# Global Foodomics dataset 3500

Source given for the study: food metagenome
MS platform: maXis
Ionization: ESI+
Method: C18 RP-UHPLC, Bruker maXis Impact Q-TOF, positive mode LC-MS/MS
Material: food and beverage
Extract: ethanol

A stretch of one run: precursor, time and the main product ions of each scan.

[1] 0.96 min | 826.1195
VS (> 70 %) at m/z 622.0284.
M (10–30 %) at m/z 188.0700,205.0964,623.0338.
W (≤ 10 %) at m/z 189.0721,205.0678.

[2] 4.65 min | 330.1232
VS (> 70 %) at m/z 330.1223.
W (≤ 10 %) at m/z 130.0621,183.0879,247.0857,249.1003,288.1120,302.1282.

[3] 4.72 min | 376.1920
VS (> 70 %) at m/z 376.1906.
M (10–30 %) at m/z 260.1060.
W (≤ 10 %) at m/z 261.1122.

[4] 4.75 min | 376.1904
VS (> 70 %) at m/z 376.1910.
M (10–30 %) at m/z 260.1064.
W (≤ 10 %) at m/z 261.1095,274.1210.

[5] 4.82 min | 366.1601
VS (> 70 %) at m/z 366.1591.
M (10–30 %) at m/z 249.1026,275.1060.
W (≤ 10 %) at m/z 130.0639,248.0934.

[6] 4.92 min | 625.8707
VS (> 70 %) at m/z 623.0316.
S (30–70 %) at m/z 622.0292.
M (10–30 %) at m/z 541.0091,624.0337.
W (≤ 10 %) at m/z 393.9711,455.9876,456.9928,477.9914,478.9903,540.0064,558.0178,559.0201.

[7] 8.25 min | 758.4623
VS (> 70 %) at m/z 184.0720.
M (10–30 %) at m/z 249.1480,585.4154.
W (≤ 10 %) at m/z 185.0767,617.4460,618.4453.

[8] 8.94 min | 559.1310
VS (> 70 %) at m/z 559.1306.
W (≤ 10 %) at m/z 223.0623,224.0632,225.0467,283.0446,287.0031,301.0573,357.0671.

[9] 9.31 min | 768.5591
VS (> 70 %) at m/z 195.0019.
S (30–70 %) at m/z 768.5585.
M (10–30 %) at m/z 184.0737,571.4767,593.4562,765.4683,766.4669.
W (≤ 10 %) at m/z 572.4730,594.4597,595.4614.

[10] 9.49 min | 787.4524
VS (> 70 %) at m/z 184.0722.
S (30–70 %) at m/z 787.4492.
M (10–30 %) at m/z 198.9727.
W (≤ 10 %) at m/z 185.0766,216.9835,599.5078,600.5114,605.5469.

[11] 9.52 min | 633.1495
VS (> 70 %) at m/z 633.1501.
M (10–30 %) at m/z 355.0709,357.0670.
W (≤ 10 %) at m/z 73.0480,167.0591,223.0636,224.0628,225.0578,227.0432,267.0013,281.0533,282.0463,285.0074,286.0115,287.0034,299.0649,300.0586,301.0548,302.0619,356.0710,358.0668,359.0389,359.0693,360.0318,361.0273,373.1035,374.1001,431.0842.

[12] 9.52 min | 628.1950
VS (> 70 %) at m/z 355.0700.
S (30–70 %) at m/z 223.0625,225.0422,285.0090,299.0612,356.0704.
M (10–30 %) at m/z 224.0649,281.0510,286.0093,297.0815,300.0617,341.0169,357.0708,359.0298,371.1015.
W (≤ 10 %) at m/z 73.0471,149.0429,167.0532,168.0548,207.0306,226.0413,266.9976,282.0500,287.0054,301.0566,302.0672,303.0190,358.0659,360.0295,372.1014,373.0883,429.0825,430.0863,431.0780,625.0349.
